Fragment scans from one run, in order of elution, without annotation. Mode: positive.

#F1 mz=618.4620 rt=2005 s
| m/z | rel. int. |
|---|---|
| 130.1578 | 100 |
| 131.0161 | 3 |
| 131.1610 | 7 |
| 314.3259 | 3 |
| 327.1679 | 3 |
| 354.2062 | 2 |
| 369.2278 | 5 |
| 371.6634 | 2 |
| 388.0706 | 3 |
| 401.2532 | 3 |
| 413.3558 | 2 |
| 423.3190 | 2 |
| 425.3134 | 3 |
| 433.2281 | 2 |
| 449.1086 | 3 |
| 524.2859 | 2 |
| 547.4340 | 2 |
| 560.3397 | 2 |
| 599.4278 | 3 |
| 614.7709 | 2 |
| 615.4298 | 7 |
| 616.4287 | 18 |

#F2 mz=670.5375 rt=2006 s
| m/z | rel. int. |
|---|---|
| 272.1995 | 4 |
| 273.1748 | 4 |
| 273.6938 | 3 |
| 286.1513 | 3 |
| 301.2677 | 18 |
| 301.3667 | 3 |
| 307.2961 | 4 |
| 311.2933 | 3 |
| 314.1812 | 4 |
| 331.2473 | 4 |
| 341.2133 | 3 |
| 389.3024 | 3 |
| 406.2215 | 4 |
| 407.3169 | 4 |
| 415.2497 | 3 |
| 446.2722 | 3 |
| 447.3528 | 7 |
| 455.9003 | 4 |
| 462.3887 | 3 |
| 507.3745 | 3 |
| 668.5523 | 5 |
| 670.5441 | 100 |

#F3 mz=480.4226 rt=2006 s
| m/z | rel. int. |
|---|---|
| 89.0583 | 9 |
| 97.0950 | 10 |
| 103.0675 | 8 |
| 106.0628 | 7 |
| 111.1130 | 9 |
| 118.0921 | 11 |
| 131.0991 | 17 |
| 143.0800 | 8 |
| 285.2771 | 23 |
| 291.2076 | 8 |
| 315.2906 | 100 |
| 316.3032 | 17 |
| 326.1685 | 8 |
| 340.3164 | 8 |
| 373.3265 | 12 |
| 381.3348 | 8 |
| 415.2321 | 8 |
| 423.2861 | 8 |
| 431.3633 | 9 |
| 439.1481 | 18 |
| 463.3984 | 22 |
| 478.4333 | 47 |

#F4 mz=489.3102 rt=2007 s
| m/z | rel. int. |
|---|---|
| 257.1009 | 9 |
| 259.1036 | 9 |
| 265.0713 | 8 |
| 279.2027 | 9 |
| 306.2102 | 8 |
| 308.1918 | 9 |
| 316.2811 | 8 |
| 318.2114 | 7 |
| 321.1202 | 17 |
| 322.1298 | 9 |
| 371.2203 | 17 |
| 377.1887 | 75 |
| 378.1861 | 8 |
| 399.2175 | 9 |
| 433.2500 | 72 |
| 434.2478 | 26 |
| 457.3011 | 16 |
| 474.3143 | 10 |
| 486.3772 | 37 |
| 487.0851 | 8 |
| 487.3739 | 100 |
| 487.7869 | 12 |

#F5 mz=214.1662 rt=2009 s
| m/z | rel. int. |
|---|---|
| 91.0531 | 45 |
| 104.0620 | 25 |
| 105.0651 | 20 |
| 115.0549 | 32 |
| 116.0537 | 20 |
| 117.0553 | 100 |
| 118.0540 | 31 |
| 119.0491 | 20 |
| 127.0481 | 20 |
| 128.0671 | 37 |
| 129.0688 | 18 |
| 130.0627 | 58 |
| 131.0702 | 36 |
| 132.0902 | 17 |
| 143.0963 | 33 |
| 144.0736 | 62 |
| 152.0710 | 21 |
| 153.0909 | 21 |
| 156.0892 | 17 |
| 157.0946 | 24 |
| 158.0772 | 22 |
| 198.1284 | 27 |

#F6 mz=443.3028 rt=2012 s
| m/z | rel. int. |
|---|---|
| 265.1738 | 2 |
| 271.1347 | 2 |
| 278.1893 | 4 |
| 285.1408 | 3 |
| 286.1422 | 6 |
| 287.1566 | 2 |
| 297.1322 | 2 |
| 299.1563 | 6 |
| 313.1697 | 7 |
| 334.2462 | 6 |
| 335.2512 | 7 |
| 339.1836 | 3 |
| 369.2252 | 5 |
| 370.2404 | 2 |
| 371.2027 | 2 |
| 385.2339 | 10 |
| 386.2386 | 4 |
| 387.2495 | 3 |
| 388.2471 | 2 |
| 425.2941 | 2 |
| 441.2961 | 19 |
| 443.3068 | 100 |

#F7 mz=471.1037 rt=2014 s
| m/z | rel. int. |
|---|---|
| 116.0648 | 4 |
| 241.2772 | 3 |
| 286.0430 | 7 |
| 293.2227 | 3 |
| 301.1148 | 3 |
| 315.1554 | 3 |
| 326.2917 | 3 |
| 328.2902 | 4 |
| 350.2463 | 3 |
| 358.2004 | 3 |
| 371.2079 | 6 |
| 373.2268 | 10 |
| 385.1836 | 6 |
| 417.2118 | 3 |
| 425.2852 | 3 |
| 427.2520 | 3 |
| 441.2666 | 9 |
| 456.2728 | 3 |
| 468.1992 | 4 |
| 468.4539 | 27 |
| 469.4153 | 10 |
| 471.1005 | 100 |

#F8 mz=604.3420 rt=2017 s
| m/z | rel. int. |
|---|---|
| 105.0649 | 12 |
| 116.0507 | 12 |
| 356.2036 | 14 |
| 369.2422 | 24 |
| 371.2120 | 25 |
| 385.2191 | 56 |
| 386.2341 | 19 |
| 387.2378 | 54 |
| 401.1909 | 23 |
| 417.2363 | 25 |
| 445.2289 | 15 |
| 556.3719 | 11 |
| 574.2955 | 47 |
| 576.2792 | 12 |
| 588.3177 | 24 |
| 589.3116 | 38 |
| 590.3151 | 24 |
| 591.3668 | 19 |
| 601.4413 | 37 |
| 602.3539 | 20 |
| 602.5676 | 17 |
| 604.3401 | 100 |

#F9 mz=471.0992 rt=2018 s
| m/z | rel. int. |
|---|---|
| 116.0591 | 7 |
| 130.1525 | 3 |
| 133.1092 | 3 |
| 248.1638 | 3 |
| 250.3144 | 3 |
| 266.1927 | 3 |
| 284.1835 | 3 |
| 286.0493 | 2 |
| 288.2647 | 3 |
| 312.2716 | 3 |
| 342.3211 | 3 |
| 367.7411 | 3 |
| 371.2125 | 3 |
| 399.2512 | 3 |
| 403.4584 | 3 |
| 413.2784 | 3 |
| 415.2853 | 3 |
| 419.7374 | 3 |
| 468.4631 | 24 |
| 469.1924 | 7 |
| 469.4431 | 29 |
| 471.1007 | 100 |

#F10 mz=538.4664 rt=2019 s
| m/z | rel. int. |
|---|---|
| 130.1633 | 4 |
| 263.1311 | 5 |
| 286.1465 | 5 |
| 299.2870 | 6 |
| 329.3002 | 14 |
| 330.2958 | 6 |
| 369.2383 | 6 |
| 371.2558 | 5 |
| 380.2777 | 5 |
| 387.3485 | 6 |
| 394.1923 | 5 |
| 397.2378 | 5 |
| 479.1601 | 9 |
| 495.2900 | 6 |
| 496.3167 | 5 |
| 505.3693 | 5 |
| 507.3398 | 7 |
| 509.3051 | 7 |
| 510.3431 | 6 |
| 525.3450 | 100 |
| 526.3427 | 36 |
| 536.5154 | 48 |

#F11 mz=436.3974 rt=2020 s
| m/z | rel. int. |
|---|---|
| 85.9052 | 9 |
| 89.0522 | 11 |
| 109.0930 | 9 |
| 116.0502 | 12 |
| 125.1279 | 10 |
| 129.0835 | 9 |
| 140.0697 | 10 |
| 252.1862 | 10 |
| 278.1843 | 9 |
| 294.1032 | 11 |
| 303.1880 | 14 |
| 311.1240 | 10 |
| 312.2581 | 9 |
| 329.3035 | 44 |
| 347.3068 | 8 |
| 387.3547 | 13 |
| 417.2391 | 43 |
| 418.2530 | 18 |
| 419.3926 | 11 |
| 420.3437 | 8 |
| 434.3903 | 16 |
| 436.3954 | 100 |

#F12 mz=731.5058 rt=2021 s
| m/z | rel. int. |
|---|---|
| 339.2909 | 3 |
| 371.2518 | 15 |
| 372.2511 | 6 |
| 385.2590 | 36 |
| 386.2645 | 9 |
| 387.2849 | 5 |
| 388.2734 | 2 |
| 558.3813 | 8 |
| 559.3613 | 2 |
| 568.3691 | 4 |
| 608.4140 | 4 |
| 609.3933 | 3 |
| 701.4564 | 43 |
| 702.4575 | 24 |
| 703.4722 | 7 |
| 704.4719 | 3 |
| 712.5695 | 4 |
| 716.4800 | 4 |
| 717.4586 | 3 |
| 728.5862 | 6 |
| 729.5181 | 5 |
| 731.5048 | 100 |

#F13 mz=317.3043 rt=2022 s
| m/z | rel. int. |
|---|---|
| 115.9622 | 32 |
| 131.0673 | 61 |
| 135.8398 | 39 |
| 254.2400 | 10 |
| 260.1353 | 100 |
| 263.1255 | 57 |
| 284.2381 | 56 |
| 285.1566 | 30 |
| 286.1750 | 82 |
| 288.1661 | 37 |
| 292.1897 | 38 |
| 300.1807 | 48 |
| 302.1855 | 42 |
| 315.1765 | 49 |
| 315.2870 | 43 |

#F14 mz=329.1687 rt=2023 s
| m/z | rel. int. |
|---|---|
| 105.0660 | 11 |
| 113.1408 | 14 |
| 133.1026 | 16 |
| 143.0704 | 13 |
| 256.2035 | 12 |
| 261.1562 | 14 |
| 272.1352 | 11 |
| 276.1738 | 20 |
| 286.1698 | 13 |
| 286.2470 | 13 |
| 297.1362 | 20 |
| 297.2646 | 12 |
| 298.1465 | 25 |
| 300.1638 | 13 |
| 302.1698 | 10 |
| 309.2663 | 11 |
| 311.1150 | 11 |
| 311.3246 | 14 |
| 312.1624 | 13 |
| 320.2090 | 20 |
| 327.1492 | 9 |
| 327.2826 | 100 |

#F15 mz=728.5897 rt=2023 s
| m/z | rel. int. |
|---|---|
| 174.1361 | 5 |
| 285.2896 | 6 |
| 287.2525 | 5 |
| 291.2157 | 4 |
| 346.2270 | 4 |
| 371.2449 | 20 |
| 372.2495 | 5 |
| 385.2619 | 44 |
| 386.2681 | 8 |
| 387.2882 | 9 |
| 431.3839 | 4 |
| 558.3764 | 14 |
| 559.3700 | 5 |
| 568.3569 | 6 |
| 608.4115 | 6 |
| 701.4540 | 100 |
| 702.4568 | 34 |
| 711.5709 | 7 |
| 712.5742 | 10 |
| 716.4700 | 11 |
| 726.5512 | 9 |
| 728.5812 | 51 |

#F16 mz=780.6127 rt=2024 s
| m/z | rel. int. |
|---|---|
| 229.1152 | 6 |
| 255.1650 | 5 |
| 255.2260 | 5 |
| 284.0831 | 6 |
| 311.3394 | 5 |
| 328.2122 | 5 |
| 330.7878 | 6 |
| 359.2917 | 6 |
| 387.2167 | 5 |
| 387.3172 | 5 |
| 401.7473 | 8 |
| 406.2263 | 6 |
| 409.3628 | 5 |
| 515.4084 | 5 |
| 560.3740 | 5 |
| 628.3891 | 5 |
| 675.3944 | 5 |
| 711.4373 | 5 |
| 750.4786 | 5 |
| 763.5003 | 6 |
| 767.5747 | 5 |
| 780.6118 | 100 |

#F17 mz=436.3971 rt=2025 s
| m/z | rel. int. |
|---|---|
| 116.0486 | 69 |
| 130.1522 | 18 |
| 131.0951 | 16 |
| 143.0650 | 27 |
| 199.1224 | 14 |
| 271.2484 | 21 |
| 281.1981 | 88 |
| 282.2107 | 32 |
| 284.2273 | 15 |
| 285.2782 | 15 |
| 309.1908 | 42 |
| 329.2982 | 50 |
| 330.3151 | 22 |
| 333.2916 | 22 |
| 351.2029 | 19 |
| 353.1677 | 17 |
| 362.2019 | 16 |
| 387.3530 | 14 |
| 403.2393 | 15 |
| 417.2399 | 31 |
| 434.2407 | 18 |
| 434.3719 | 100 |

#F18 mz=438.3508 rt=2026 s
| m/z | rel. int. |
|---|---|
| 105.0815 | 8 |
| 109.0958 | 7 |
| 116.0513 | 53 |
| 142.9782 | 7 |
| 172.1150 | 26 |
| 199.1283 | 9 |
| 255.8315 | 8 |
| 271.2501 | 7 |
| 274.1777 | 8 |
| 281.2055 | 100 |
| 282.2178 | 10 |
| 283.1966 | 12 |
| 309.1918 | 19 |
| 328.2960 | 7 |
| 329.3065 | 40 |
| 330.2896 | 7 |
| 419.2292 | 8 |
| 419.3865 | 13 |
| 433.6922 | 7 |
| 436.1697 | 8 |
| 436.2809 | 12 |
| 436.3816 | 33 |

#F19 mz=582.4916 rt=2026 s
| m/z | rel. int. |
|---|---|
| 131.1023 | 5 |
| 137.0638 | 6 |
| 265.1593 | 4 |
| 284.1042 | 4 |
| 301.2701 | 57 |
| 302.2704 | 7 |
| 317.2713 | 4 |
| 319.3396 | 8 |
| 331.2622 | 5 |
| 347.3464 | 5 |
| 357.2125 | 4 |
| 359.3154 | 10 |
| 360.3142 | 6 |
| 377.1929 | 4 |
| 392.2998 | 5 |
| 413.2781 | 4 |
| 445.2761 | 4 |
| 525.4334 | 5 |
| 538.5146 | 4 |
| 565.4553 | 6 |
| 580.5939 | 7 |
| 582.4858 | 100 |

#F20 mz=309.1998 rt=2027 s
| m/z | rel. int. |
|---|---|
| 178.1266 | 50 |
| 251.1880 | 46 |
| 251.3007 | 13 |
| 267.1302 | 68 |
| 268.1975 | 55 |
| 271.1139 | 46 |
| 278.1792 | 100 |
| 284.1585 | 26 |
| 292.1835 | 48 |
| 295.1091 | 43 |
| 295.2891 | 12 |
| 306.7851 | 11 |

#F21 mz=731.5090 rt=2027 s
| m/z | rel. int. |
|---|---|
| 117.0885 | 7 |
| 132.0735 | 7 |
| 281.1960 | 8 |
| 285.2744 | 10 |
| 347.2469 | 6 |
| 371.2358 | 7 |
| 371.3389 | 6 |
| 381.2823 | 6 |
| 385.2580 | 22 |
| 401.2470 | 7 |
| 528.3208 | 6 |
| 558.3774 | 13 |
| 559.3945 | 7 |
| 568.3474 | 7 |
| 638.4642 | 6 |
| 701.4557 | 41 |
| 702.4475 | 29 |
| 711.5774 | 8 |
| 712.5761 | 6 |
| 728.5918 | 20 |
| 729.5803 | 22 |
| 731.5021 | 100 |

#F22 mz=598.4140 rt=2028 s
| m/z | rel. int. |
|---|---|
| 111.0433 | 6 |
| 130.1511 | 7 |
| 262.1445 | 8 |
| 303.8032 | 5 |
| 310.3010 | 7 |
| 314.1765 | 6 |
| 329.2090 | 7 |
| 359.2292 | 6 |
| 385.2597 | 8 |
| 410.2663 | 10 |
| 415.2520 | 18 |
| 423.2747 | 5 |
| 424.2732 | 8 |
| 445.3615 | 6 |
| 536.4503 | 7 |
| 566.3432 | 10 |
| 567.3436 | 6 |
| 579.4818 | 8 |
| 583.4563 | 9 |
| 595.5639 | 8 |
| 596.4088 | 34 |
| 598.4159 | 100 |

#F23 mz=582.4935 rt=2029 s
| m/z | rel. int. |
|---|---|
| 283.2607 | 2 |
| 301.1448 | 3 |
| 301.2730 | 54 |
| 302.2693 | 8 |
| 313.3138 | 2 |
| 317.2912 | 2 |
| 319.2746 | 5 |
| 359.3098 | 16 |
| 360.3151 | 4 |
| 371.2303 | 3 |
| 377.3292 | 2 |
| 417.3562 | 2 |
| 436.3900 | 3 |
| 439.3430 | 3 |
| 525.3541 | 4 |
| 542.2309 | 2 |
| 565.4421 | 4 |
| 566.4835 | 3 |
| 580.1999 | 2 |
| 580.3504 | 4 |
| 580.5902 | 7 |
| 582.4919 | 100 |

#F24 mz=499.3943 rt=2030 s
| m/z | rel. int. |
|---|---|
| 51.0687 | 3 |
| 109.0949 | 2 |
| 113.0534 | 2 |
| 114.0670 | 2 |
| 119.1178 | 2 |
| 271.1609 | 2 |
| 283.1728 | 3 |
| 286.2455 | 2 |
| 296.1787 | 2 |
| 313.1586 | 2 |
| 335.0630 | 3 |
| 361.3035 | 2 |
| 376.1736 | 2 |
| 399.3510 | 2 |
| 457.1449 | 2 |
| 467.5234 | 2 |
| 479.4087 | 2 |
| 481.3701 | 2 |
| 496.4818 | 12 |
| 497.3495 | 5 |
| 497.4310 | 4 |
| 499.3960 | 100 |

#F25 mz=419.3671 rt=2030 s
| m/z | rel. int. |
|---|---|
| 95.0777 | 54 |
| 109.0484 | 53 |
| 268.2113 | 53 |
| 277.2128 | 100 |
| 296.1584 | 41 |
| 305.2626 | 73 |
| 316.1908 | 56 |
| 320.2122 | 64 |
| 352.1179 | 45 |
| 353.1423 | 51 |
| 355.1935 | 40 |
| 360.1629 | 46 |
| 360.3323 | 37 |
| 363.0838 | 41 |
| 366.2914 | 47 |
| 383.3036 | 46 |
| 387.3893 | 51 |
| 391.3287 | 58 |
| 401.2242 | 46 |
| 405.1503 | 56 |
| 417.2269 | 83 |
| 417.4402 | 78 |

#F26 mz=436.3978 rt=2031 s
| m/z | rel. int. |
|---|---|
| 99.0237 | 9 |
| 103.0772 | 23 |
| 131.0991 | 12 |
| 143.0682 | 8 |
| 255.2457 | 12 |
| 271.2579 | 100 |
| 272.2788 | 13 |
| 281.2059 | 26 |
| 282.2166 | 8 |
| 309.1924 | 15 |
| 329.2974 | 56 |
| 330.3083 | 13 |
| 330.4064 | 9 |
| 331.1752 | 8 |
| 387.3989 | 9 |
| 392.3073 | 14 |
| 393.2921 | 9 |
| 419.3737 | 15 |
| 421.3470 | 16 |
| 430.4646 | 9 |
| 434.3835 | 41 |
| 436.3924 | 84 |

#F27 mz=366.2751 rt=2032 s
| m/z | rel. int. |
|---|---|
| 106.0575 | 1 |
| 107.0808 | 1 |
| 130.0641 | 2 |
| 136.0265 | 1 |
| 168.0734 | 1 |
| 180.0755 | 1 |
| 183.0958 | 1 |
| 279.1493 | 1 |
| 303.1783 | 1 |
| 317.3118 | 1 |
| 321.2537 | 1 |
| 322.2653 | 1 |
| 332.2386 | 1 |
| 334.2256 | 1 |
| 336.2457 | 1 |
| 338.2862 | 2 |
| 347.2856 | 1 |
| 351.2091 | 1 |
| 352.2200 | 1 |
| 364.1959 | 1 |
| 364.3585 | 3 |
| 366.2769 | 100 |

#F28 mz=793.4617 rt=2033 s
| m/z | rel. int. |
|---|---|
| 96.0866 | 22 |
| 130.1538 | 42 |
| 131.1562 | 32 |
| 317.1754 | 31 |
| 332.2543 | 21 |
| 357.7687 | 38 |
| 371.2372 | 33 |
| 401.2131 | 23 |
| 419.2409 | 40 |
| 477.7759 | 35 |
| 502.5626 | 27 |
| 558.3260 | 26 |
| 574.2944 | 35 |
| 589.2985 | 40 |
| 590.3295 | 100 |
| 591.3029 | 46 |
| 592.3149 | 22 |
| 605.3386 | 54 |
| 621.3762 | 22 |
| 623.4422 | 30 |
| 762.4586 | 34 |
| 778.3030 | 24 |

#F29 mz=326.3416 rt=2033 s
| m/z | rel. int. |
|---|---|
| 106.0744 | 48 |
| 109.0934 | 64 |
| 116.0948 | 42 |
| 117.1071 | 49 |
| 151.0904 | 33 |
| 247.1815 | 10 |
| 272.1191 | 55 |
| 284.3005 | 55 |
| 293.1785 | 51 |
| 294.1506 | 54 |
| 310.1448 | 79 |
| 312.1707 | 52 |
| 324.2747 | 100 |

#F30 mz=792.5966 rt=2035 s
| m/z | rel. int. |
|---|---|
| 109.0983 | 17 |
| 130.1555 | 100 |
| 173.9714 | 12 |
| 270.1832 | 12 |
| 295.1481 | 15 |
| 377.1581 | 11 |
| 378.1854 | 14 |
| 385.2663 | 14 |
| 405.3056 | 13 |
| 437.7893 | 12 |
| 444.3091 | 12 |
| 480.8696 | 15 |
| 531.8270 | 12 |
| 574.2808 | 26 |
| 589.3072 | 17 |
| 590.3174 | 32 |
| 591.3926 | 12 |
| 604.3337 | 35 |
| 605.3464 | 14 |
| 745.4373 | 18 |
| 777.5580 | 15 |
| 779.4807 | 12 |

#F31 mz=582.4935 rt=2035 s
| m/z | rel. int. |
|---|---|
| 97.1093 | 2 |
| 133.0860 | 2 |
| 282.1651 | 2 |
| 289.2610 | 2 |
| 301.2721 | 60 |
| 302.2693 | 10 |
| 307.2141 | 2 |
| 319.2794 | 8 |
| 320.2944 | 3 |
| 324.1704 | 2 |
| 359.3122 | 15 |
| 360.2036 | 2 |
| 360.3244 | 3 |
| 371.2181 | 4 |
| 417.3586 | 6 |
| 522.4094 | 3 |
| 552.4662 | 2 |
| 566.2827 | 2 |
| 567.4505 | 2 |
| 579.6223 | 2 |
| 580.5633 | 4 |
| 582.4930 | 100 |

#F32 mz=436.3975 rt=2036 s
| m/z | rel. int. |
|---|---|
| 130.1550 | 36 |
| 131.1044 | 41 |
| 133.0735 | 26 |
| 169.1045 | 34 |
| 271.2626 | 36 |
| 280.0729 | 33 |
| 292.1971 | 27 |
| 303.1832 | 30 |
| 308.2940 | 36 |
| 329.3083 | 100 |
| 330.3068 | 38 |
| 330.4047 | 38 |
| 343.2659 | 29 |
| 357.4130 | 27 |
| 373.2320 | 55 |
| 391.2455 | 30 |
| 391.3833 | 42 |
| 417.2432 | 29 |
| 419.3556 | 40 |
| 421.3997 | 28 |
| 423.3656 | 35 |
| 434.3893 | 76 |

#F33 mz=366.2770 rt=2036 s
| m/z | rel. int. |
|---|---|
| 72.9950 | 2 |
| 91.0491 | 2 |
| 103.0480 | 2 |
| 107.9569 | 2 |
| 119.0697 | 2 |
| 130.0560 | 2 |
| 198.1360 | 3 |
| 240.0086 | 1 |
| 282.1181 | 2 |
| 287.1468 | 1 |
| 309.1486 | 2 |
| 320.1512 | 1 |
| 322.2258 | 1 |
| 334.2422 | 4 |
| 337.1671 | 1 |
| 338.1389 | 2 |
| 338.2751 | 5 |
| 347.2504 | 2 |
| 352.3091 | 1 |
| 364.1951 | 4 |
| 364.3531 | 9 |
| 366.2796 | 100 |

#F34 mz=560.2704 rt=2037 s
| m/z | rel. int. |
|---|---|
| 370.2336 | 6 |
| 378.1852 | 6 |
| 380.2038 | 24 |
| 397.2154 | 11 |
| 398.1540 | 7 |
| 416.1417 | 13 |
| 428.3001 | 9 |
| 429.1789 | 11 |
| 430.1321 | 14 |
| 459.2547 | 6 |
| 528.2244 | 8 |
| 529.2863 | 8 |
| 530.3410 | 7 |
| 531.4366 | 7 |
| 544.2419 | 23 |
| 545.2409 | 8 |
| 545.3627 | 8 |
| 553.4467 | 6 |
| 557.4009 | 13 |
| 558.4031 | 15 |
| 558.4561 | 12 |
| 560.2748 | 100 |

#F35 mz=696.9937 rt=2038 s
| m/z | rel. int. |
|---|---|
| 109.0646 | 31 |
| 115.0717 | 35 |
| 117.1026 | 28 |
| 262.2131 | 29 |
| 273.1912 | 30 |
| 274.1759 | 30 |
| 279.7177 | 28 |
| 291.2062 | 63 |
| 294.1900 | 33 |
| 309.2912 | 88 |
| 311.2982 | 100 |
| 312.2913 | 35 |
| 313.2834 | 29 |
| 349.2464 | 30 |
| 357.2216 | 29 |
| 379.7944 | 35 |
| 409.2910 | 32 |
| 482.3642 | 30 |
| 523.3724 | 39 |
| 582.4318 | 33 |
| 679.4615 | 47 |
| 694.4838 | 62 |

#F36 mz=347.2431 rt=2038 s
| m/z | rel. int. |
|---|---|
| 101.0670 | 48 |
| 102.1250 | 100 |
| 109.1066 | 37 |
| 173.1102 | 40 |
| 258.1240 | 53 |
| 260.0762 | 35 |
| 266.1719 | 33 |
| 274.1428 | 45 |
| 276.1505 | 58 |
| 284.2325 | 38 |
| 287.3211 | 13 |
| 290.1735 | 64 |
| 304.1820 | 41 |
| 306.3372 | 53 |
| 318.1380 | 17 |
| 318.2208 | 21 |
| 330.2228 | 48 |
| 331.1078 | 13 |
| 334.9639 | 9 |
| 345.2730 | 49 |

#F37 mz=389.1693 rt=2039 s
| m/z | rel. int. |
|---|---|
| 117.0872 | 76 |
| 129.0638 | 67 |
| 130.1497 | 54 |
| 147.0677 | 54 |
| 255.2450 | 49 |
| 278.0636 | 66 |
| 285.2827 | 55 |
| 289.1766 | 54 |
| 291.0557 | 64 |
| 291.1469 | 60 |
| 332.2836 | 57 |
| 336.0865 | 69 |
| 342.2011 | 73 |
| 345.2583 | 51 |
| 357.2397 | 54 |
| 359.2247 | 72 |
| 371.2261 | 100 |
| 372.1784 | 67 |
| 372.2692 | 63 |
| 374.1463 | 79 |
| 374.2929 | 78 |
| 387.2422 | 72 |

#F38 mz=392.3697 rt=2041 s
| m/z | rel. int. |
|---|---|
| 97.0950 | 90 |
| 101.0549 | 55 |
| 108.0802 | 61 |
| 111.1175 | 83 |
| 147.1185 | 49 |
| 149.0203 | 64 |
| 187.1542 | 46 |
| 262.1567 | 43 |
| 268.1979 | 42 |
| 285.2761 | 82 |
| 286.2692 | 61 |
| 298.6960 | 64 |
| 311.2343 | 49 |
| 320.2362 | 54 |
| 343.3228 | 98 |
| 355.2460 | 63 |
| 362.2884 | 48 |
| 367.3217 | 46 |
| 374.2915 | 82 |
| 375.3362 | 86 |
| 376.2794 | 74 |
| 390.3184 | 100 |

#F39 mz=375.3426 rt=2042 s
| m/z | rel. int. |
|---|---|
| 107.0683 | 59 |
| 115.0594 | 39 |
| 130.1638 | 95 |
| 133.0906 | 48 |
| 260.1356 | 73 |
| 263.1344 | 66 |
| 264.2452 | 53 |
| 281.1782 | 47 |
| 297.2371 | 55 |
| 303.1959 | 89 |
| 304.1935 | 100 |
| 305.2054 | 42 |
| 313.1732 | 64 |
| 321.1402 | 59 |
| 321.2495 | 55 |
| 331.1924 | 58 |
| 343.2105 | 83 |
| 347.2535 | 47 |
| 353.1367 | 61 |
| 358.1445 | 70 |
| 360.2615 | 98 |
| 373.2208 | 97 |

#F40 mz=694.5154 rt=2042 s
| m/z | rel. int. |
|---|---|
| 115.0712 | 47 |
| 117.0892 | 76 |
| 273.1711 | 57 |
| 291.2091 | 50 |
| 309.2675 | 100 |
| 311.2877 | 39 |
| 331.7209 | 32 |
| 341.3494 | 24 |
| 349.2392 | 24 |
| 357.7665 | 24 |
| 381.3044 | 27 |
| 407.2975 | 69 |
| 429.2755 | 26 |
| 487.3404 | 29 |
| 503.3647 | 27 |
| 505.3427 | 26 |
| 543.3533 | 24 |
| 553.3771 | 26 |
| 661.4392 | 28 |
| 679.5017 | 48 |
| 691.5332 | 24 |
| 692.4999 | 50 |

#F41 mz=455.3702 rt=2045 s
| m/z | rel. int. |
|---|---|
| 97.0590 | 3 |
| 109.1047 | 2 |
| 125.0451 | 2 |
| 265.1037 | 2 |
| 296.1337 | 3 |
| 311.1458 | 2 |
| 342.3137 | 2 |
| 371.1553 | 3 |
| 381.3160 | 2 |
| 391.2742 | 3 |
| 392.2603 | 3 |
| 394.1949 | 3 |
| 400.3185 | 2 |
| 407.2496 | 3 |
| 410.3762 | 5 |
| 411.2150 | 2 |
| 412.3113 | 2 |
| 415.2995 | 2 |
| 417.0655 | 2 |
| 452.8765 | 4 |
| 453.3665 | 10 |
| 455.3698 | 100 |

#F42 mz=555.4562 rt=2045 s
| m/z | rel. int. |
|---|---|
| 123.0730 | 4 |
| 130.0731 | 4 |
| 130.1503 | 4 |
| 261.1802 | 4 |
| 289.1376 | 4 |
| 330.1984 | 6 |
| 355.1918 | 4 |
| 370.2804 | 6 |
| 385.1517 | 4 |
| 385.2746 | 9 |
| 386.2626 | 16 |
| 397.3848 | 4 |
| 514.3421 | 4 |
| 539.4003 | 8 |
| 540.3370 | 7 |
| 541.3361 | 6 |
| 542.3437 | 7 |
| 552.5087 | 5 |
| 552.6407 | 7 |
| 553.3851 | 9 |
| 553.5359 | 10 |
| 555.4623 | 100 |

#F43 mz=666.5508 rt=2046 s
| m/z | rel. int. |
|---|---|
| 145.1192 | 100 |
| 272.1835 | 11 |
| 283.3250 | 10 |
| 286.0380 | 9 |
| 289.2443 | 26 |
| 308.2419 | 15 |
| 311.2867 | 57 |
| 312.3261 | 12 |
| 313.2976 | 19 |
| 361.2986 | 9 |
| 362.2988 | 12 |
| 368.2814 | 13 |
| 406.2520 | 10 |
| 411.3905 | 10 |
| 433.3413 | 15 |
| 452.3266 | 10 |
| 581.2901 | 10 |
| 631.5419 | 11 |
| 649.5339 | 13 |
| 650.5031 | 10 |
| 663.4687 | 15 |
| 664.4531 | 34 |

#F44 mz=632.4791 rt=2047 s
| m/z | rel. int. |
|---|---|
| 111.0762 | 6 |
| 122.0645 | 5 |
| 130.1577 | 100 |
| 283.1459 | 7 |
| 289.1174 | 6 |
| 296.1323 | 6 |
| 297.2714 | 6 |
| 308.1158 | 6 |
| 324.3309 | 6 |
| 330.2291 | 6 |
| 340.1488 | 5 |
| 360.9516 | 6 |
| 375.3410 | 5 |
| 411.2139 | 5 |
| 464.2951 | 7 |
| 499.1618 | 7 |
| 502.3552 | 6 |
| 587.3617 | 7 |
| 599.4179 | 6 |
| 623.9534 | 6 |
| 629.4451 | 11 |
| 630.4523 | 10 |

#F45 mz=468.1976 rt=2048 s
| m/z | rel. int. |
|---|---|
| 102.1317 | 10 |
| 133.0765 | 8 |
| 242.2868 | 8 |
| 288.2281 | 9 |
| 297.0050 | 8 |
| 301.2784 | 7 |
| 311.2584 | 7 |
| 327.1805 | 9 |
| 328.1862 | 7 |
| 328.2850 | 10 |
| 338.2800 | 9 |
| 342.3070 | 9 |
| 354.1924 | 7 |
| 354.3058 | 14 |
| 355.3274 | 11 |
| 357.3253 | 7 |
| 408.2266 | 7 |
| 415.1996 | 8 |
| 417.7296 | 7 |
| 461.6826 | 12 |
| 465.3907 | 30 |
| 466.4300 | 100 |

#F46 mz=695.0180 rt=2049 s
| m/z | rel. int. |
|---|---|
| 117.0919 | 45 |
| 175.1512 | 23 |
| 233.1656 | 38 |
| 256.1358 | 23 |
| 270.7045 | 39 |
| 272.1965 | 35 |
| 289.2418 | 35 |
| 291.2073 | 45 |
| 302.2044 | 24 |
| 308.2507 | 31 |
| 328.7437 | 34 |
| 331.2238 | 39 |
| 349.2574 | 28 |
| 389.2727 | 27 |
| 407.2956 | 42 |
| 505.3431 | 39 |
| 541.3951 | 35 |
| 545.3633 | 28 |
| 677.4103 | 28 |
| 679.5567 | 46 |
| 692.5251 | 40 |
| 693.4718 | 100 |

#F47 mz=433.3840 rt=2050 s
| m/z | rel. int. |
|---|---|
| 115.0709 | 67 |
| 278.1946 | 49 |
| 308.1420 | 49 |
| 324.1645 | 67 |
| 327.1851 | 53 |
| 337.2754 | 95 |
| 345.3134 | 55 |
| 355.2122 | 55 |
| 362.1452 | 67 |
| 362.2923 | 65 |
| 366.3125 | 87 |
| 371.2224 | 100 |
| 375.2487 | 58 |
| 378.2958 | 69 |
| 379.2580 | 58 |
| 388.2898 | 56 |
| 393.3708 | 58 |
| 394.4660 | 56 |
| 399.2934 | 71 |
| 401.2867 | 58 |
| 420.1428 | 51 |
| 431.3247 | 49 |

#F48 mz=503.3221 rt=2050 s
| m/z | rel. int. |
|---|---|
| 102.1204 | 18 |
| 135.1013 | 19 |
| 294.1773 | 15 |
| 295.2205 | 16 |
| 303.0681 | 16 |
| 303.2980 | 20 |
| 306.2158 | 18 |
| 313.1926 | 16 |
| 326.1012 | 17 |
| 336.1328 | 16 |
| 359.1971 | 29 |
| 377.2081 | 15 |
| 388.3204 | 17 |
| 391.3185 | 19 |
| 392.1988 | 29 |
| 394.2445 | 16 |
| 414.2553 | 16 |
| 447.2788 | 30 |
| 448.2622 | 44 |
| 479.1594 | 18 |
| 500.4039 | 100 |
| 501.4006 | 64 |

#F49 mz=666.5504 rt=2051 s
| m/z | rel. int. |
|---|---|
| 130.1589 | 19 |
| 145.1230 | 71 |
| 289.2407 | 77 |
| 290.2466 | 23 |
| 307.2562 | 16 |
| 311.2903 | 100 |
| 312.2990 | 46 |
| 333.1971 | 14 |
| 340.7232 | 16 |
| 361.2997 | 38 |
| 373.2403 | 17 |
| 383.1982 | 15 |
| 423.2777 | 15 |
| 433.3523 | 24 |
| 460.3195 | 15 |
| 498.2989 | 30 |
| 505.4011 | 40 |
| 649.5135 | 29 |
| 650.5220 | 20 |
| 651.5317 | 27 |
| 663.4705 | 29 |
| 664.4648 | 44 |

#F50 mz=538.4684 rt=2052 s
| m/z | rel. int. |
|---|---|
| 102.1227 | 6 |
| 130.1554 | 10 |
| 131.1024 | 7 |
| 145.1120 | 5 |
| 147.1023 | 5 |
| 258.2513 | 5 |
| 276.1638 | 5 |
| 299.3042 | 5 |
| 315.2838 | 100 |
| 316.2955 | 9 |
| 321.2661 | 7 |
| 341.1811 | 5 |
| 366.3672 | 6 |
| 373.3308 | 11 |
| 375.3337 | 6 |
| 432.3488 | 6 |
| 437.2899 | 6 |
| 447.3127 | 5 |
| 452.3508 | 6 |
| 534.9897 | 9 |
| 536.3741 | 7 |
| 536.5164 | 36 |

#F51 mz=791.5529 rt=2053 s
| m/z | rel. int. |
|---|---|
| 117.0870 | 39 |
| 130.1613 | 77 |
| 133.0858 | 51 |
| 273.1877 | 38 |
| 287.1765 | 36 |
| 309.1755 | 30 |
| 317.6851 | 32 |
| 325.2583 | 36 |
| 343.2759 | 38 |
| 357.2655 | 35 |
| 376.9489 | 32 |
| 385.3531 | 64 |
| 404.2403 | 38 |
| 455.3451 | 33 |
| 468.3213 | 35 |
| 589.3394 | 42 |
| 590.3232 | 65 |
| 604.3239 | 100 |
| 605.3391 | 95 |
| 707.6304 | 33 |
| 765.8031 | 53 |
| 774.5716 | 31 |

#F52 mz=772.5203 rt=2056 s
| m/z | rel. int. |
|---|---|
| 133.0795 | 60 |
| 276.1430 | 90 |
| 287.1400 | 60 |
| 307.1615 | 77 |
| 328.2300 | 66 |
| 333.1844 | 59 |
| 350.7610 | 96 |
| 351.2298 | 83 |
| 396.3260 | 63 |
| 409.7955 | 91 |
| 441.3251 | 64 |
| 457.3119 | 64 |
| 465.2682 | 61 |
| 590.2836 | 59 |
| 631.3593 | 64 |
| 637.3738 | 67 |
| 639.3839 | 76 |
| 648.3891 | 100 |
| 729.4227 | 70 |
| 756.5767 | 86 |
| 763.4736 | 61 |
| 765.8071 | 100 |

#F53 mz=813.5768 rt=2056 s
| m/z | rel. int. |
|---|---|
| 95.1048 | 77 |
| 101.0527 | 100 |
| 117.0888 | 80 |
| 204.0120 | 72 |
| 271.1349 | 80 |
| 276.1474 | 77 |
| 286.8025 | 67 |
| 302.1980 | 85 |
| 311.2950 | 83 |
| 341.3377 | 88 |
| 353.8049 | 72 |
| 356.8128 | 93 |
| 384.1213 | 80 |
| 386.3601 | 72 |
| 389.0507 | 85 |
| 393.1835 | 82 |
| 398.1473 | 67 |
| 436.3426 | 90 |
| 535.4554 | 73 |
| 548.2372 | 85 |
| 774.4919 | 75 |
| 805.5668 | 78 |

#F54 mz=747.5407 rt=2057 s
| m/z | rel. int. |
|---|---|
| 115.0648 | 30 |
| 298.1686 | 31 |
| 323.2227 | 36 |
| 324.7359 | 35 |
| 341.3318 | 81 |
| 377.7932 | 52 |
| 385.3706 | 48 |
| 399.2664 | 33 |
| 449.7747 | 36 |
| 470.3462 | 39 |
| 497.3815 | 29 |
| 517.3219 | 41 |
| 605.4968 | 30 |
| 617.4329 | 38 |
| 716.4436 | 37 |
| 727.4964 | 63 |
| 728.4704 | 44 |
| 729.5267 | 43 |
| 738.9946 | 35 |
| 744.5766 | 100 |
| 745.4262 | 62 |
| 745.5896 | 87 |

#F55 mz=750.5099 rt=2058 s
| m/z | rel. int. |
|---|---|
| 295.6947 | 14 |
| 331.1589 | 12 |
| 341.3401 | 34 |
| 347.2498 | 16 |
| 358.2686 | 15 |
| 364.2084 | 11 |
| 373.1430 | 12 |
| 385.3633 | 18 |
| 393.2124 | 18 |
| 421.2562 | 11 |
| 455.3202 | 16 |
| 492.4056 | 11 |
| 507.3408 | 20 |
| 561.4603 | 14 |
| 735.6359 | 13 |
| 739.6029 | 13 |
| 747.5521 | 22 |
| 748.0362 | 16 |
| 748.3043 | 12 |
| 748.5526 | 100 |
| 748.7753 | 15 |
| 750.5201 | 68 |

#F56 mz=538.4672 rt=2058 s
| m/z | rel. int. |
|---|---|
| 131.1096 | 4 |
| 282.2599 | 2 |
| 285.2762 | 27 |
| 286.2770 | 4 |
| 315.2876 | 53 |
| 316.2897 | 19 |
| 327.2097 | 6 |
| 329.3032 | 9 |
| 330.3013 | 5 |
| 333.2915 | 3 |
| 344.1775 | 2 |
| 347.2411 | 3 |
| 369.1406 | 4 |
| 373.3188 | 3 |
| 391.3396 | 6 |
| 406.2077 | 2 |
| 431.3689 | 3 |
| 432.3766 | 3 |
| 494.2591 | 2 |
| 535.4831 | 3 |
| 536.5091 | 16 |
| 538.4667 | 100 |

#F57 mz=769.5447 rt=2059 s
| m/z | rel. int. |
|---|---|
| 115.0747 | 17 |
| 117.0871 | 20 |
| 254.1391 | 18 |
| 262.3070 | 16 |
| 274.1737 | 32 |
| 276.1626 | 22 |
| 309.1891 | 21 |
| 341.3369 | 32 |
| 342.3397 | 16 |
| 352.0984 | 16 |
| 353.2095 | 16 |
| 377.1932 | 26 |
| 377.7939 | 16 |
| 385.3639 | 31 |
| 419.2351 | 16 |
| 517.3312 | 18 |
| 535.5314 | 15 |
| 545.3504 | 17 |
| 701.4031 | 19 |
| 761.0018 | 20 |
| 766.5729 | 19 |
| 769.5529 | 100 |

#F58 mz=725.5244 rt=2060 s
| m/z | rel. int. |
|---|---|
| 117.0871 | 31 |
| 133.0822 | 31 |
| 262.2487 | 31 |
| 331.1985 | 28 |
| 333.1812 | 29 |
| 334.2661 | 29 |
| 337.2563 | 35 |
| 341.3353 | 94 |
| 377.1917 | 40 |
| 378.2878 | 32 |
| 397.2433 | 32 |
| 402.2935 | 32 |
| 546.5174 | 44 |
| 590.8732 | 31 |
| 705.4753 | 29 |
| 708.5541 | 88 |
| 710.5570 | 32 |
| 716.9983 | 34 |
| 717.4941 | 31 |
| 722.5039 | 46 |
| 723.4796 | 46 |
| 725.5331 | 100 |

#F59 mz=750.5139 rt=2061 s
| m/z | rel. int. |
|---|---|
| 117.0879 | 17 |
| 133.0763 | 16 |
| 135.0919 | 18 |
| 297.3161 | 19 |
| 309.1912 | 15 |
| 311.3298 | 15 |
| 342.3412 | 23 |
| 343.2054 | 16 |
| 356.2886 | 17 |
| 369.3646 | 13 |
| 378.2939 | 17 |
| 385.3598 | 21 |
| 454.3274 | 13 |
| 474.8495 | 15 |
| 499.3523 | 16 |
| 538.3140 | 12 |
| 613.3243 | 12 |
| 679.4230 | 15 |
| 741.4888 | 17 |
| 747.5462 | 22 |
| 748.5565 | 100 |
| 750.5248 | 60 |

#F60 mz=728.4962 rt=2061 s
| m/z | rel. int. |
|---|---|
| 133.0759 | 32 |
| 262.2525 | 38 |
| 265.1597 | 24 |
| 298.3135 | 28 |
| 336.2502 | 34 |
| 341.3316 | 36 |
| 369.3803 | 23 |
| 528.5025 | 40 |
| 543.4140 | 23 |
| 546.5314 | 70 |
| 551.3074 | 23 |
| 593.3391 | 38 |
| 708.5665 | 100 |
| 709.5706 | 45 |
| 710.5860 | 26 |
| 711.5529 | 46 |
| 715.5499 | 25 |
| 717.0125 | 22 |
| 719.4970 | 25 |
| 725.4965 | 34 |
| 726.0142 | 46 |
| 726.5374 | 57 |

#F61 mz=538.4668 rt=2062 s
| m/z | rel. int. |
|---|---|
| 123.1157 | 2 |
| 125.1294 | 3 |
| 285.2773 | 32 |
| 286.2774 | 11 |
| 287.2852 | 3 |
| 315.2867 | 25 |
| 316.2884 | 11 |
| 329.3057 | 12 |
| 330.2993 | 4 |
| 352.2296 | 3 |
| 369.1645 | 2 |
| 373.3336 | 4 |
| 382.2389 | 2 |
| 391.3380 | 2 |
| 431.3688 | 6 |
| 445.9023 | 3 |
| 508.2991 | 2 |
| 521.4330 | 4 |
| 522.4454 | 4 |
| 536.5018 | 11 |
| 536.6049 | 7 |
| 538.4662 | 100 |

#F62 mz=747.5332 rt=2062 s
| m/z | rel. int. |
|---|---|
| 111.1099 | 12 |
| 133.0848 | 23 |
| 295.6866 | 16 |
| 309.1952 | 32 |
| 317.7248 | 12 |
| 329.7505 | 12 |
| 341.3401 | 27 |
| 342.3451 | 14 |
| 355.7804 | 26 |
| 377.8049 | 12 |
| 385.3641 | 19 |
| 407.2856 | 15 |
| 574.3560 | 14 |
| 699.4323 | 14 |
| 728.5699 | 23 |
| 729.5326 | 16 |
| 730.4509 | 13 |
| 738.9967 | 11 |
| 739.5193 | 23 |
| 744.5777 | 34 |
| 745.5355 | 33 |
| 747.5269 | 100 |

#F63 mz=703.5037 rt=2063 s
| m/z | rel. int. |
|---|---|
| 131.0731 | 27 |
| 133.0900 | 26 |
| 265.1680 | 33 |
| 291.1933 | 27 |
| 309.1836 | 27 |
| 312.2838 | 24 |
| 313.2945 | 29 |
| 333.1963 | 26 |
| 385.3624 | 31 |
| 399.8061 | 28 |
| 419.2147 | 24 |
| 460.2788 | 26 |
| 465.2709 | 27 |
| 496.4136 | 24 |
| 503.3176 | 48 |
| 567.3627 | 27 |
| 648.8821 | 24 |
| 686.4933 | 27 |
| 694.9738 | 28 |
| 700.5588 | 42 |
| 701.4633 | 52 |
| 703.4979 | 100 |

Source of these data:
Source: Bacteria (unidentified marine isolate)
Acquired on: micrOTOF-Q II
Preparation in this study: Cultures in A1 liquid medium extracted with ethyl acetate; reverse phase C18 LC-MS on micrOTOF-Q II, electrospray positive mode.
Method: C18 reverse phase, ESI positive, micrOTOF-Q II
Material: bacterial culture extract
Medium: A1 liquid medium
Insecticidal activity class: C
Extract: ethyl acetate
Title: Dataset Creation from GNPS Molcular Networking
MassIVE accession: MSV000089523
